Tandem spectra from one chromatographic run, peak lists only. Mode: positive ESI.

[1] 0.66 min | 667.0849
[622.0270, 1000]; [623.0156, 144]; [417.3530, 98]; [190.9796, 95]; [227.9252, 95]; [557.9694, 91]; [348.7697, 88]; [288.9385, 85]; [413.9841, 85]; [496.2638, 85]

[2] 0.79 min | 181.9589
[159.9691, 1000]; [177.9801, 774]; [131.9754, 560]; [90.9491, 184]; [113.9640, 161]; [160.9734, 142]; [154.9934, 100]; [136.0719, 97]; [145.9759, 92]; [176.9857, 86]

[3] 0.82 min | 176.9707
[176.9735, 1000]; [146.9660, 587]; [150.0151, 550]; [108.9637, 431]; [125.0057, 330]; [97.1007, 275]; [150.0922, 266]; [116.0611, 248]; [159.0090, 248]; [153.9530, 239]

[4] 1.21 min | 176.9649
[125.0051, 1000]; [128.9515, 540]; [146.9604, 529]; [153.9537, 437]; [150.0476, 425]; [119.0478, 414]; [135.9420, 368]; [171.0209, 368]; [97.0027, 356]; [152.9456, 322]

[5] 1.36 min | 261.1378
[109.0326, 1000]; [151.0213, 804]; [187.0739, 652]; [113.0621, 609]; [90.9758, 587]; [221.0518, 500]; [218.9950, 456]; [235.9990, 456]; [142.9463, 413]; [242.1219, 413]

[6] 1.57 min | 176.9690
[119.0493, 1000]; [176.9716, 454]; [146.9599, 393]; [126.0285, 196]; [88.0402, 190]; [106.9956, 190]; [171.0502, 190]; [101.0011, 172]; [164.9708, 172]; [102.9609, 166]

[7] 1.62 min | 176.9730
[119.0482, 1000]; [125.0038, 979]; [143.0156, 959]; [176.9712, 694]; [158.9372, 592]; [161.9747, 592]; [119.0266, 551]; [152.9938, 510]; [106.9911, 469]; [132.9580, 469]

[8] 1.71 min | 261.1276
[261.1313, 1000]; [217.9498, 110]; [236.8750, 96]; [255.0418, 87]; [155.1452, 82]; [200.9803, 82]; [162.9829, 70]; [231.0319, 70]; [213.9478, 65]; [222.0458, 65]

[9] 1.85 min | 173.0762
[173.0766, 1000]; [150.0175, 224]; [148.9804, 195]; [154.9461, 128]; [132.9897, 118]; [122.0139, 112]; [125.9893, 109]; [107.9504, 83]; [139.0792, 83]; [168.0208, 80]

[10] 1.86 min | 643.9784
[443.8052, 1000]; [80.9502, 944]; [274.8633, 889]; [587.7070, 861]; [518.7653, 805]; [576.0145, 750]; [440.0546, 694]; [573.7448, 666]; [372.0089, 638]; [569.0224, 638]

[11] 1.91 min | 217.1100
[132.0837, 1000]; [192.9490, 870]; [140.9811, 761]; [188.9241, 565]; [127.0754, 544]; [206.9187, 522]; [194.9385, 478]; [212.9453, 478]; [213.9752, 456]

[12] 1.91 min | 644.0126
[644.0114, 1000]; [162.0800, 141]; [532.9174, 118]; [603.0233, 102]; [291.1369, 99]; [594.7264, 89]; [236.9106, 83]; [615.0584, 77]; [602.0204, 70]; [248.9069, 61]

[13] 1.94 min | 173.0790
[173.0781, 1000]; [144.0002, 122]; [87.0447, 116]; [107.0278, 106]; [162.0044, 99]; [155.0525, 89]; [142.0273, 83]; [153.9567, 79]; [168.9556, 79]; [97.0086, 73]

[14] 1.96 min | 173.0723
[150.0157, 1000]; [149.9433, 904]; [149.9088, 630]; [87.0451, 521]; [144.9589, 438]; [167.9560, 384]; [122.0199, 342]; [105.0335, 301]; [125.0508, 301]; [163.0181, 288]

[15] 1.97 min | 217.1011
[217.1048, 1000]; [212.9509, 158]; [175.0919, 90]; [165.0533, 72]; [201.0707, 67]; [145.9870, 65]; [161.0615, 55]; [197.0358, 55]; [79.0547, 51]; [206.9229, 50]

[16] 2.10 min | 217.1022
[217.1048, 1000]; [175.0132, 149]; [195.0168, 116]; [164.9875, 113]; [129.9713, 77]; [174.9708, 75]; [183.0446, 72]; [172.9775, 66]; [190.2027, 61]; [152.0826, 55]

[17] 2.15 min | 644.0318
[641.0033, 1000]; [403.4168, 817]; [501.3929, 776]; [454.0104, 633]; [525.0591, 592]; [582.0128, 592]; [533.2156, 551]; [441.8660, 490]; [532.8210, 490]; [465.2244, 470]

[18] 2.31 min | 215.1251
[215.1244, 1000]; [147.9892, 168]; [196.9564, 122]; [109.0657, 113]; [149.9467, 107]; [190.9650, 104]; [139.0688, 101]; [133.1010, 88]; [149.9775, 88]; [192.9986, 76]

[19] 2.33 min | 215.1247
[215.1235, 1000]; [118.0324, 101]; [139.0711, 93]; [114.0653, 84]; [202.9872, 81]; [135.9493, 76]; [174.9896, 73]; [169.9466, 67]; [203.9366, 65]; [181.1241, 62]

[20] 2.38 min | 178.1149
[119.0468, 1000]; [144.0452, 362]; [122.0122, 351]; [132.1055, 351]; [113.0254, 319]; [123.9504, 309]; [167.0228, 298]; [74.9800, 277]; [146.9650, 277]; [155.9813, 245]

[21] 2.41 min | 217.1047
[217.1012, 1000]; [212.9566, 105]; [207.9392, 103]; [148.0521, 88]; [190.9671, 88]; [154.9296, 77]; [193.9700, 74]; [193.0363, 57]; [204.0524, 51]

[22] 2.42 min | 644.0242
[478.9702, 1000]; [611.8840, 948]; [456.0795, 921]; [592.3696, 763]; [571.6780, 737]; [268.9685, 658]; [557.9817, 658]; [455.9907, 632]; [500.7678, 632]; [275.0120, 579]

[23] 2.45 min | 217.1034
[217.1038, 1000]; [181.9505, 131]; [175.0771, 111]; [152.0201, 92]; [199.1271, 92]; [111.0445, 70]; [200.0987, 70]; [176.9365, 67]; [194.9559, 64]; [186.9258, 54]

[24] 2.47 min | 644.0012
[644.0085, 1000]; [602.0192, 177]; [612.9327, 110]; [575.9962, 91]; [531.7706, 88]; [304.8543, 76]; [446.8841, 76]; [154.1671, 73]; [583.2485, 73]; [568.9902, 70]

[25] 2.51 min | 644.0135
[644.0139, 1000]; [541.1229, 138]; [545.2283, 112]; [214.9457, 97]; [455.9742, 91]; [550.0061, 91]; [459.9733, 85]; [493.1043, 85]; [350.9016, 79]; [437.8486, 74]

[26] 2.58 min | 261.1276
[244.1744, 1000]; [209.1050, 791]; [119.0337, 768]; [198.9361, 768]; [256.8959, 744]; [238.0990, 628]; [256.2749, 628]; [245.2272, 605]; [205.9217, 582]; [240.0001, 535]

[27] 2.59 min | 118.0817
[76.9268, 1000]; [96.0160, 667]

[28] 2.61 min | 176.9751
[91.0527, 1000]; [119.0497, 563]; [125.0026, 496]; [81.0716, 235]; [167.0198, 210]; [139.1207, 202]; [102.9708, 177]; [150.0118, 177]; [166.9868, 168]; [128.9481, 160]

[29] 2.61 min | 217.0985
[151.9477, 1000]; [114.0921, 921]; [155.0725, 842]; [215.0278, 816]; [210.9909, 763]; [183.0367, 658]; [143.1415, 474]; [190.9653, 447]; [165.0069, 421]

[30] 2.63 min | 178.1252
[178.1224, 1000]; [119.0508, 270]; [150.0159, 120]; [164.9740, 90]; [167.0247, 55]

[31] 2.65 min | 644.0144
[644.0113, 1000]; [641.2161, 104]; [463.7634, 92]; [466.9680, 92]; [485.9496, 87]; [81.0644, 83]; [399.0048, 70]; [602.0475, 68]; [143.0777, 58]; [542.0055, 58]

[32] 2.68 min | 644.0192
[602.0284, 1000]; [529.8657, 653]; [233.0082, 633]; [512.6831, 633]; [521.7637, 612]; [500.7062, 592]; [517.0935, 551]; [351.0792, 531]; [641.3467, 510]; [607.1395, 490]

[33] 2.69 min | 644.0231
[644.0137, 1000]; [290.1516, 175]; [136.9151, 107]; [394.9106, 102]; [360.2755, 96]; [580.2337, 93]; [384.9820, 90]; [576.0333, 88]; [641.0093, 88]; [123.1136, 76]

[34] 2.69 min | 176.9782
[146.9551, 1000]; [119.0461, 742]; [170.9525, 561]; [102.9509, 470]; [117.0676, 455]; [135.9460, 364]; [155.9475, 364]; [171.9524, 364]; [163.0247, 348]; [91.0511, 333]

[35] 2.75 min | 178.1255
[178.1216, 1000]; [119.0493, 185]; [167.0759, 100]; [92.0580, 97]; [176.0506, 83]; [112.9531, 78]; [117.0754, 66]; [109.0998, 56]; [168.0181, 56]; [125.9661, 46]

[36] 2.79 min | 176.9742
[119.0555, 1000]; [132.1069, 974]; [160.9089, 897]; [150.0102, 718]; [91.0541, 692]; [130.0672, 539]; [135.9419, 513]; [125.0065, 487]; [155.9823, 487]

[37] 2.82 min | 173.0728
[150.0161, 1000]; [122.0187, 720]; [164.9950, 476]; [140.0299, 354]; [167.9404, 342]; [108.9129, 293]; [154.9381, 280]; [130.1591, 244]; [141.9482, 207]

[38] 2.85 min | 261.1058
[203.0706, 1000]; [97.1042, 806]; [83.0479, 666]; [241.0469, 639]; [201.9892, 611]; [217.0341, 583]; [178.9221, 528]; [199.1871, 528]; [216.9671, 528]

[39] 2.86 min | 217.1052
[217.1051, 1000]; [210.1395, 125]; [185.0259, 104]; [206.0315, 90]; [207.0147, 90]; [151.9358, 84]; [198.1453, 81]; [195.0176, 72]; [154.9867, 70]; [199.1690, 64]

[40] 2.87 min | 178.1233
[178.1240, 1000]; [119.0507, 167]; [154.9552, 107]; [103.0071, 93]; [153.9535, 85]; [115.0555, 79]; [150.0140, 79]; [122.0606, 76]; [144.0679, 76]; [161.0811, 76]

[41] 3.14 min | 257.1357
[257.1362, 1000]; [239.1473, 154]; [223.1320, 145]; [98.0616, 105]; [120.0815, 96]; [234.9819, 81]; [183.1411, 72]; [235.9989, 66]; [233.1300, 63]; [233.9197, 60]

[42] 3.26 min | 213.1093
[213.1098, 1000]; [195.1221, 351]; [167.9559, 160]; [160.0830, 127]; [191.0285, 110]; [203.0604, 105]; [137.0942, 94]; [109.1025, 91]; [89.0583, 80]; [143.9945, 80]

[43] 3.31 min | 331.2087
[331.2099, 1000]; [329.1956, 234]; [181.1253, 87]; [269.0374, 76]; [301.0339, 73]; [319.7371, 73]; [264.1700, 71]; [238.9340, 65]; [269.1426, 65]; [236.1148, 62]

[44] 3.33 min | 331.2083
[331.2068, 1000]; [85.1027, 111]; [329.1985, 111]; [262.9291, 89]; [329.2458, 89]; [227.1990, 86]; [112.0864, 75]; [304.8732, 72]; [118.0875, 69]; [155.0377, 58]

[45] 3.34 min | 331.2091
[331.2085, 1000]; [329.1927, 121]; [227.2016, 45]; [285.1312, 39]; [136.0666, 36]; [286.8956, 34]; [291.0095, 34]; [101.0609, 33]; [129.1072, 33]; [213.1045, 33]

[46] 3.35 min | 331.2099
[331.2095, 1000]; [329.1959, 136]; [227.2023, 38]; [171.0102, 22]; [324.8899, 22]; [290.9964, 20]; [110.9021, 18]; [312.1879, 18]; [329.2332, 18]; [128.0639, 15]

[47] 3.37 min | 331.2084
[331.2093, 1000]; [329.1952, 158]; [328.3787, 14]; [307.2135, 13]; [205.0735, 13]; [210.9714, 10]; [257.2643, 9]; [271.1439, 9]; [135.0461, 9]; [169.1527, 9]

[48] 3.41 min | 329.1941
[329.1953, 1000]; [252.9994, 42]; [123.1213, 38]; [327.1692, 34]; [275.2115, 28]; [136.0727, 25]; [155.9885, 25]; [256.9423, 25]; [87.0459, 23]; [327.2255, 23]

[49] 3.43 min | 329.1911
[329.1957, 1000]; [327.1454, 100]; [147.0699, 92]; [235.1485, 84]; [115.0578, 82]; [182.9748, 82]; [256.9058, 82]; [296.2529, 79]; [185.1105, 77]; [118.0972, 74]

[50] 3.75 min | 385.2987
[367.2724, 1000]; [117.0902, 736]; [175.1335, 509]; [368.2721, 187]; [233.1880, 133]; [251.1710, 67]; [299.7657, 60]; [369.2737, 60]; [111.1121, 56]; [309.2155, 55]

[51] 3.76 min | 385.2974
[367.2698, 1000]; [117.0906, 616]; [175.1341, 502]; [368.2745, 323]; [233.1700, 137]; [99.0812, 99]; [115.0778, 97]; [176.1354, 96]; [117.0521, 74]; [135.0997, 64]

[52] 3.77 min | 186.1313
[163.1168, 1000]; [181.1247, 825]; [186.1306, 243]; [145.1039, 165]; [181.9498, 122]; [127.0957, 117]; [164.1158, 105]; [151.9830, 83]; [128.0549, 73]; [128.9533, 73]

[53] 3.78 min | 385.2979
[367.2687, 1000]; [117.0901, 346]; [175.1313, 285]; [368.2718, 244]; [193.1390, 107]; [383.2028, 105]; [383.2708, 85]; [251.1890, 83]; [319.1245, 73]; [233.1785, 71]

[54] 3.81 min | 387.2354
[387.2361, 1000]; [385.2125, 36]; [368.2724, 25]; [117.0789, 22]; [118.1009, 20]; [278.8706, 20]; [169.0158, 19]; [175.1364, 18]; [328.3382, 18]; [365.8805, 17]

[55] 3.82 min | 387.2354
[387.2341, 1000]; [357.1970, 22]; [202.9663, 21]; [243.1844, 20]; [234.1884, 19]; [385.2940, 19]; [115.0726, 19]; [193.8136, 18]; [109.0638, 17]; [223.0901, 17]

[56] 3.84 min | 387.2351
[387.2352, 1000]; [97.0667, 41]; [385.2162, 35]; [211.1628, 30]; [214.1040, 26]; [324.9615, 26]; [364.1690, 26]; [350.2283, 22]; [212.8824, 21]; [363.1384, 21]

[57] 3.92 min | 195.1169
[195.1154, 1000]; [190.9893, 201]; [177.1087, 163]; [136.0468, 140]; [125.0387, 137]; [151.0516, 117]; [155.0510, 102]; [171.9486, 89]; [146.9632, 74]; [155.9780, 74]

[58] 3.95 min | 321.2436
[319.2210, 1000]; [307.8628, 303]; [109.0673, 235]; [230.1227, 235]; [209.9984, 193]; [213.0493, 193]; [204.9478, 186]; [180.0497, 179]; [209.9673, 173]; [263.0639, 173]

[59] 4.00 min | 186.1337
[181.1253, 1000]; [163.1161, 917]; [93.0370, 304]; [181.9501, 284]; [182.1300, 235]; [186.1328, 192]; [127.0890, 172]; [97.0311, 163]; [79.0224, 152]; [123.9449, 149]

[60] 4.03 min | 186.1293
[181.1264, 1000]; [163.1144, 650]; [182.1264, 175]; [181.9469, 170]; [186.1286, 156]; [181.0957, 141]; [145.1065, 127]; [151.9736, 127]; [146.9575, 77]; [77.0054, 72]

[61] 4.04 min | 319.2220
[319.2257, 1000]; [147.0770, 99]; [83.0522, 96]; [123.0794, 94]; [136.9295, 83]; [84.9624, 80]; [303.1750, 80]; [135.1192, 67]; [201.0919, 64]; [224.0573, 59]

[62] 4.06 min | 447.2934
[447.2930, 1000]; [445.2798, 101]; [173.0784, 87]; [431.2429, 35]; [213.9731, 34]; [324.0215, 34]; [87.0449, 32]; [408.1413, 32]; [196.9815, 31]; [225.9380, 31]

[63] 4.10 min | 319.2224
[319.2222, 1000]; [317.2137, 149]; [133.0962, 101]; [210.1404, 91]; [80.9508, 86]; [111.1176, 76]; [234.1446, 76]; [254.0320, 73]; [303.2293, 73]; [270.9198, 66]

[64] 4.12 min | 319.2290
[319.2281, 1000]; [255.2300, 98]; [167.8136, 83]; [277.0032, 59]; [95.0832, 56]; [174.1865, 51]; [265.1955, 47]; [262.9530, 46]; [234.1249, 41]; [235.9677, 41]

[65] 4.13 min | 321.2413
[321.2371, 1000]; [319.2219, 676]; [299.0442, 111]; [91.0518, 106]; [215.1696, 98]; [190.1249, 88]; [182.9126, 85]; [176.1033, 73]; [228.1241, 73]; [303.2293, 70]

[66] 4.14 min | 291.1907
[291.1913, 1000]; [98.0478, 99]; [127.0515, 99]; [136.1208, 96]; [143.1093, 96]; [242.0407, 93]; [289.1640, 78]; [151.0675, 76]; [249.8922, 56]; [272.1691, 56]

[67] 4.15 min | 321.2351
[319.2245, 1000]; [319.1754, 131]; [165.1073, 70]; [293.1497, 61]; [90.0654, 57]; [230.9844, 56]; [98.0643, 50]; [107.0517, 50]; [112.0747, 48]; [277.2672, 48]

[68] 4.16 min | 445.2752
[445.2741, 1000]; [443.3046, 87]; [424.2145, 56]; [424.2487, 53]; [147.1174, 51]; [291.2307, 48]; [440.1819, 47]; [145.0268, 45]; [349.1511, 43]; [442.3407, 43]

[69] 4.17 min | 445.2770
[445.2775, 1000]; [337.1895, 40]; [117.0928, 34]; [156.0020, 27]; [333.0877, 26]; [115.0717, 25]; [379.0260, 25]; [425.2892, 21]; [86.0949, 20]; [132.1051, 20]

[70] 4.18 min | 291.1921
[291.1932, 1000]; [87.0577, 116]; [270.8920, 99]; [99.0789, 89]; [125.0978, 89]; [179.1509, 83]; [215.1658, 83]; [259.0992, 83]; [222.1568, 81]; [224.0264, 75]

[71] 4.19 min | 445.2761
[445.2778, 1000]; [322.0185, 19]; [170.0911, 18]; [302.1523, 17]; [340.6616, 17]; [142.0460, 16]; [359.7454, 16]; [425.3103, 16]; [82.9453, 15]; [443.3303, 15]

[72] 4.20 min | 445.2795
[445.2780, 1000]; [149.0198, 28]; [333.1988, 28]; [199.1716, 26]; [320.1578, 26]; [117.0941, 25]; [342.1365, 24]; [416.8822, 23]; [283.1860, 22]; [290.2843, 21]

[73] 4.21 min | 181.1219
[181.1218, 1000]; [86.0968, 87]; [164.1526, 75]; [145.0863, 72]; [123.0808, 63]; [107.0873, 60]

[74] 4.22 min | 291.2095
[266.0732, 1000]; [77.0660, 941]; [179.1433, 912]; [127.0767, 882]; [117.0718, 853]; [227.0378, 794]; [250.9813, 794]; [106.0724, 765]; [246.1366, 765]; [143.0814, 735]

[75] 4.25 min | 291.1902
[125.0931, 1000]; [286.2383, 821]; [107.0694, 795]; [255.0808, 744]; [135.0655, 718]; [196.9558, 692]; [163.1463, 667]; [185.1253, 667]; [171.1404, 641]; [266.9186, 616]

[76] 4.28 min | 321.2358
[321.2400, 1000]; [319.2246, 475]; [161.0258, 43]; [281.2487, 41]; [170.9996, 39]; [237.8389, 38]; [173.0243, 30]; [218.1264, 30]; [313.1237, 30]; [183.9869, 28]

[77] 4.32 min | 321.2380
[321.2392, 1000]; [319.2276, 387]; [319.1389, 31]; [301.1656, 28]; [85.0651, 27]; [139.0904, 27]; [234.0464, 27]; [162.9921, 25]; [246.8256, 25]; [207.0573, 23]

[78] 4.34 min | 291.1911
[291.1928, 1000]; [289.1740, 173]; [256.9497, 140]; [227.0908, 113]; [210.1386, 110]; [133.1010, 100]; [289.2430, 100]; [95.0890, 97]; [171.0189, 93]; [289.1078, 93]

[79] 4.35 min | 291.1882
[178.1113, 1000]; [229.0630, 870]; [121.0886, 783]; [152.0985, 739]; [288.0718, 739]; [284.2316, 696]; [171.0094, 674]; [139.0098, 609]; [271.9465, 609]; [123.0795, 587]

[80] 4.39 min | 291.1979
[108.0781, 1000]; [137.1397, 970]; [135.0809, 940]; [274.1636, 818]; [255.2292, 788]; [284.9457, 788]; [125.0997, 758]; [190.9629, 758]; [271.0175, 758]; [275.0923, 727]

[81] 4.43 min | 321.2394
[321.2402, 1000]; [319.2250, 302]; [134.1037, 40]; [303.2346, 37]; [296.8808, 33]; [151.0796, 32]; [279.2257, 31]; [135.1186, 30]; [292.1827, 29]; [150.9902, 28]

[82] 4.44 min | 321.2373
[321.2390, 1000]; [319.2255, 528]; [307.6704, 45]; [249.2486, 25]; [259.1693, 25]; [209.0491, 22]; [236.8788, 22]; [183.1804, 21]; [83.0490, 20]; [262.7193, 20]

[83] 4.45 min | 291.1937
[291.1941, 1000]; [228.0115, 93]; [145.0352, 86]; [244.1206, 82]; [89.0621, 79]; [95.0872, 77]; [289.1644, 72]; [192.9197, 70]; [234.1515, 65]; [218.1885, 63]

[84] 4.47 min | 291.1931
[291.1891, 1000]; [146.0595, 122]; [228.1794, 106]; [177.0874, 100]; [184.1223, 97]; [208.1208, 97]; [94.0725, 88]; [207.1338, 88]; [85.0273, 85]; [107.0843, 85]

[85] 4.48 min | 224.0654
[115.0545, 1000]; [153.0678, 1000]; [207.1737, 973]; [107.0399, 920]; [207.2140, 865]; [83.0867, 811]; [209.0220, 811]; [125.0989, 784]; [187.1354, 784]; [97.0972, 757]

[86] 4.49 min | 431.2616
[431.2645, 1000]; [293.1738, 196]; [407.9139, 155]; [129.1068, 107]; [156.9995, 107]; [237.1132, 104]; [429.3536, 101]; [167.0406, 98]; [322.2224, 98]; [411.2341, 98]

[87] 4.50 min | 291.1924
[291.1894, 1000]; [138.1372, 103]; [203.1206, 85]; [204.1737, 85]; [287.2025, 85]; [222.7890, 80]; [211.1647, 78]; [116.0337, 75]; [288.3409, 75]; [141.0038, 70]

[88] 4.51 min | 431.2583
[431.2607, 1000]; [251.2021, 113]; [209.1173, 105]; [289.2062, 97]; [237.1144, 91]; [329.1483, 91]; [159.0786, 88]; [95.0873, 83]; [421.2821, 83]; [429.2941, 83]

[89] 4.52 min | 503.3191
[503.3191, 1000]; [500.3783, 69]; [281.1009, 48]; [87.0460, 41]; [117.0857, 39]; [118.0882, 39]; [427.4894, 37]; [177.1673, 34]; [436.2513, 33]; [225.1147, 32]

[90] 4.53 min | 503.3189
[503.3200, 1000]; [284.2165, 46]; [117.0935, 33]; [317.9327, 32]; [327.6665, 32]; [281.2469, 30]; [287.1803, 30]; [441.2625, 28]; [483.3436, 28]; [355.2283, 26]

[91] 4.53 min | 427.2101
[427.2129, 1000]; [229.1986, 133]; [115.0767, 102]; [425.2706, 102]; [250.1129, 97]; [172.9889, 90]; [272.1791, 90]; [227.1846, 87]; [367.1881, 84]; [405.9893, 84]

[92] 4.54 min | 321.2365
[319.2217, 1000]; [224.0555, 67]; [227.1474, 52]; [280.8073, 47]; [281.2075, 43]; [303.1005, 42]; [315.9480, 41]; [270.8789, 40]; [191.0052, 36]; [319.1800, 36]

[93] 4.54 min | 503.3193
[503.3230, 1000]; [291.1910, 44]; [439.2064, 36]; [501.3042, 34]; [427.2654, 31]; [207.1862, 26]; [229.0502, 25]; [313.2019, 25]; [77.0569, 23]; [199.1102, 23]

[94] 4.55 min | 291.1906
[291.1922, 1000]; [171.0087, 86]; [166.9866, 68]; [107.0675, 59]; [289.2171, 58]; [107.0888, 53]; [209.1461, 49]; [184.1720, 46]; [203.0574, 44]; [171.1393, 43]

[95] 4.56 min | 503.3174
[503.3214, 1000]; [501.2934, 48]; [478.2007, 46]; [348.4087, 42]; [346.2899, 40]; [149.1382, 39]; [348.7234, 39]; [471.8111, 38]; [251.1832, 37]; [496.8055, 37]

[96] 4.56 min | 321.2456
[319.2247, 1000]; [85.0664, 95]; [287.1612, 91]; [179.0086, 84]; [89.0552, 78]; [175.9908, 78]; [281.2115, 78]; [107.0566, 60]; [158.0910, 56]; [194.0558, 56]

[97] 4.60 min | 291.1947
[291.1939, 1000]; [137.0624, 91]; [97.0776, 68]; [171.0132, 61]; [251.2000, 60]; [174.0205, 58]; [249.1778, 58]; [99.1235, 55]; [273.2414, 55]; [240.9560, 51]

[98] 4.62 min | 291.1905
[291.1936, 1000]; [83.0848, 96]; [109.0980, 89]; [249.1074, 77]; [95.0884, 75]; [271.1699, 68]; [181.0833, 66]; [129.0668, 62]; [274.9186, 56]; [85.0282, 48]

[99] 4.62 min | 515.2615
[515.2581, 1000]; [277.2150, 150]; [513.2565, 150]; [342.2590, 137]; [381.2694, 124]; [513.3187, 118]; [225.1263, 114]; [249.1460, 114]; [119.0855, 105]; [195.0295, 105]

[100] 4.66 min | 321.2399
[321.2401, 1000]; [319.2243, 450]; [319.1783, 18]; [188.1064, 17]; [239.9052, 17]; [304.9395, 17]; [125.1333, 16]; [304.2315, 16]; [319.1279, 15]; [231.1322, 15]

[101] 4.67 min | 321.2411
[321.2386, 1000]; [319.2236, 430]; [319.1666, 37]; [151.0979, 29]; [187.0368, 24]; [302.1078, 24]; [309.2508, 23]; [159.0074, 20]; [318.9300, 20]; [153.0076, 20]

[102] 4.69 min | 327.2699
[327.2731, 1000]; [309.2607, 205]; [293.2082, 165]; [95.0146, 149]; [131.0593, 142]; [213.1747, 132]; [226.1964, 125]; [193.1589, 122]; [283.2862, 122]; [159.1176, 119]

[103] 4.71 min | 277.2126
[277.2159, 1000]; [249.1130, 135]; [123.0794, 91]; [160.9890, 72]; [127.0411, 69]; [133.9751, 69]; [163.0260, 63]; [179.0154, 61]; [111.0738, 58]; [184.9601, 52]

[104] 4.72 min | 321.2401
[321.2408, 1000]; [319.2246, 425]; [200.1018, 24]; [213.1263, 17]; [283.1540, 16]; [232.1598, 16]; [270.0802, 16]; [171.1196, 15]; [194.1119, 15]; [304.2655, 15]

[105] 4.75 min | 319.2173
[198.1360, 1000]; [317.2891, 889]; [291.0116, 800]; [135.1151, 756]; [203.1042, 756]; [123.0778, 667]; [303.2271, 667]; [225.1256, 644]; [95.0884, 600]; [301.2892, 600]

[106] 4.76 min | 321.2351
[321.2398, 1000]; [319.2232, 377]; [293.1722, 14]; [279.1737, 13]; [167.1834, 12]; [289.2730, 12]; [296.0910, 12]; [231.0956, 12]; [319.6530, 12]; [160.0958, 11]

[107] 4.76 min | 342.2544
[240.2312, 1000]; [325.2535, 410]; [241.2359, 337]; [147.0459, 293]; [77.0071, 275]; [324.2396, 239]; [323.2335, 221]; [81.0721, 217]; [83.0864, 217]; [161.0631, 214]

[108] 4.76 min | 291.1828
[121.0959, 1000]; [251.2003, 625]; [237.1371, 578]; [206.7681, 562]; [122.0922, 547]; [97.0661, 531]; [235.1043, 531]; [199.0302, 516]; [84.0430, 500]; [149.1207, 469]

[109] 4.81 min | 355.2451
[355.2458, 1000]; [331.3052, 121]; [332.3112, 58]; [95.0146, 39]; [313.2857, 29]; [314.2968, 23]; [353.3430, 22]; [338.1386, 19]; [349.3161, 19]; [195.9517, 18]

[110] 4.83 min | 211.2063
[211.2055, 1000]; [131.9772, 57]; [195.1809, 57]; [109.0980, 54]; [195.1271, 51]; [188.1226, 48]; [137.1251, 38]; [165.0414, 30]; [150.1305, 28]; [125.1244, 25]

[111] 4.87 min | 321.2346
[319.2254, 1000]; [319.1699, 53]; [268.7539, 35]; [156.0694, 34]; [199.1634, 34]; [82.0385, 32]; [310.1988, 32]; [233.0922, 31]; [241.1252, 31]; [312.2235, 31]

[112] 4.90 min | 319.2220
[319.2254, 1000]; [317.2911, 38]; [98.1035, 36]; [169.1635, 31]; [270.2829, 31]; [214.1110, 28]; [297.1608, 25]; [310.7175, 25]; [163.0329, 24]; [265.2141, 24]

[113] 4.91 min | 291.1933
[291.1922, 1000]; [181.0934, 37]; [155.0176, 27]; [251.1885, 27]; [275.2559, 27]; [134.0970, 26]; [263.1177, 26]; [275.2049, 25]; [148.1169, 24]; [159.1235, 23]

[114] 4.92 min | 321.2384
[321.2407, 1000]; [319.2230, 623]; [123.0408, 30]; [277.0849, 30]; [281.2159, 30]; [148.1879, 24]; [319.3036, 24]; [195.1746, 22]; [210.1136, 19]; [302.2805, 19]

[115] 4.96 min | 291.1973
[291.1931, 1000]; [156.0252, 50]; [177.1544, 47]; [171.0143, 39]; [107.0704, 38]; [108.0771, 35]; [133.1021, 35]; [237.2175, 33]; [258.2379, 33]; [151.0385, 32]

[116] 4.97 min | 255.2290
[255.2311, 1000]; [95.0885, 191]; [109.1003, 161]; [121.0996, 138]; [137.1307, 121]; [79.0546, 119]; [133.0858, 107]; [237.1851, 105]; [123.1182, 98]; [95.0154, 93]

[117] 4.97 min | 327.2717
[327.2718, 1000]; [95.0145, 682]; [113.0254, 250]; [193.1643, 145]; [293.2177, 137]; [98.9827, 117]; [153.1267, 117]; [307.2668, 111]; [149.0605, 105]; [109.0958, 97]

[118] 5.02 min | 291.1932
[291.1922, 1000]; [276.7173, 59]; [185.1087, 43]; [155.0190, 39]; [145.1075, 37]; [209.1082, 37]; [257.0804, 35]; [97.1026, 34]; [243.1092, 33]; [187.1344, 32]

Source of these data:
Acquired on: maXis
Study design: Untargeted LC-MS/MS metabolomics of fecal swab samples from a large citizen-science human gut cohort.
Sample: run type: blank
Data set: AmericanGut3K dataset
Tags: Fecal
